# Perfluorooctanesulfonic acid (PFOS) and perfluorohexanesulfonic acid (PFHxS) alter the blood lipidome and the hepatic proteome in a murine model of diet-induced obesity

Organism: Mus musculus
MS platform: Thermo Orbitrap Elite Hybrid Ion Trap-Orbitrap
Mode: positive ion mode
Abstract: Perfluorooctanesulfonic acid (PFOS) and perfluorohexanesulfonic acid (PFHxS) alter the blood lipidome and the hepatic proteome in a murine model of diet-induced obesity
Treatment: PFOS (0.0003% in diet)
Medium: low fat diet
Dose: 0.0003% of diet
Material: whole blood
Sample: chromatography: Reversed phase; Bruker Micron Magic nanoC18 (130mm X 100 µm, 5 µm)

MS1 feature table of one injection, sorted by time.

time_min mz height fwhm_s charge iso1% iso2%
33.44 469.328 2.8e3 106 - - -
33.44 714.433 2.5e3 131 - - -
33.44 350.987 2.5e3 85 - - -
33.44 475.018 2.2e3 67 - - -
33.44 710.436 2.0e3 35 - - -
33.44 586.031 1.9e3 18 - - -
33.44 459.256 1.6e3 17 - - -
33.49 441.297 7.3e3 109 1 29 -
33.49 542.005 3.9e3 130 - - -
33.49 383.204 3.6e3 106 - - -
33.49 357.203 3.5e3 95 - - -
33.49 475.287 3.4e3 38 - - -
33.49 733.968 3.4e3 137 - - -
33.49 383.080 2.5e3 68 - - -
33.49 571.357 2.1e3 51 - - -
33.49 615.390 2.1e3 114 - - -
33.49 423.199 2.0e3 65 - - -
33.49 659.917 1.4e3 76 - - -
33.57 375.214 1.1e4 32 - - -
33.57 377.230 4.6e3 59 - - -
33.57 625.879 3.2e3 156 - - -
33.57 685.399 1.9e3 112 - - -
33.57 459.271 1.8e3 54 - - -
33.57 475.266 1.7e3 77 - - -
33.57 503.281 1.7e3 23 - - -
33.57 470.331 1.6e3 14 - - -
33.62 498.363 7.5e3 21 - - -
33.62 351.178 6.2e3 102 - - -
33.62 618.441 4.0e3 36 - - -
33.62 423.235 2.5e3 112 - - -
33.62 419.240 2.1e3 84 - - -
33.62 477.000 2.1e3 65 - - -
33.62 401.036 2.1e3 21 - - -
33.62 353.158 2.0e3 44 - - -
33.62 421.329 1.9e3 78 - - -
33.62 409.115 1.6e3 45 - - -
33.64 425.287 1.0e4 124 - - -
33.64 623.400 8.0e3 89 1 31 -
33.64 365.157 2.6e3 90 - - -
33.64 373.198 2.3e3 80 - - -
33.64 369.124 1.8e3 46 - - -
33.64 605.860 1.7e3 67 - - -
33.72 445.240 8.9e3 23 - - -
33.72 397.183 3.9e3 25 - - -
33.72 369.225 3.4e3 63 - - -
33.72 359.240 3.4e3 111 - - -
33.72 503.134 3.0e3 23 - - -
33.72 562.356 2.5e3 120 - - -
33.72 518.664 2.4e3 106 - - -
33.72 758.488 2.3e3 102 - - -
33.72 691.433 1.9e3 27 - - -
33.79 363.178 4.2e3 78 - - -
33.79 653.927 3.8e3 195 - - -
33.79 563.339 3.8e3 38 - - -
33.79 383.241 3.8e3 21 - - -
33.79 547.681 3.2e3 129 - - -
33.79 548.348 3.2e3 93 - - -
33.79 533.005 3.1e3 115 3 71 -
33.79 389.193 2.9e3 62 - - -
33.79 799.505 2.7e3 108 - - -
33.79 361.162 2.2e3 31 - - -
33.79 571.690 2.1e3 112 - - -
33.79 381.224 2.1e3 61 - - -
33.79 492.051 2.0e3 111 - - -
33.87 415.052 3.4e4 35 1 18 10
33.87 697.452 7.3e3 198 - - -
33.87 353.194 2.7e3 98 - - -
33.87 363.214 2.6e3 88 - - -
33.87 385.235 2.6e3 85 - - -
33.87 579.375 2.5e3 109 - - -
33.87 382.283 1.9e3 47 - - -
33.87 740.446 1.9e3 18 - - -
33.87 521.256 1.6e3 32 - - -
33.91 414.269 1.6e4 89 - - -
33.91 381.101 4.6e3 93 - - -
33.91 512.655 3.5e3 126 - - -
33.91 391.209 3.0e3 95 - - -
33.91 609.399 3.0e3 145 2 67 -
33.91 379.209 2.6e3 90 - - -
33.91 720.467 2.4e3 145 - - -
33.91 379.172 2.3e3 76 - - -
33.91 353.146 2.0e3 13 - - -
33.91 383.156 1.9e3 12 - - -
33.94 425.215 1.4e4 33 1 19 -
33.94 365.193 5.8e3 96 - - -
33.94 381.188 4.1e3 108 - - -
33.94 359.218 3.9e3 96 - - -
33.94 556.681 3.3e3 139 - - -
33.94 438.197 3.2e3 105 - - -
33.94 367.173 3.0e3 99 - - -
33.94 426.291 2.6e3 116 - - -
33.94 656.906 2.2e3 142 - - -
33.94 503.655 2.2e3 89 - - -
33.94 477.282 2.0e3 62 - - -
33.94 586.031 1.5e3 21 - - -
33.97 455.225 3.8e4 13 - - -
33.97 415.232 1.1e4 13 - - -
33.97 397.222 9.3e3 13 - - -
33.97 768.445 2.6e3 146 - - -
33.97 407.204 2.5e3 93 - - -
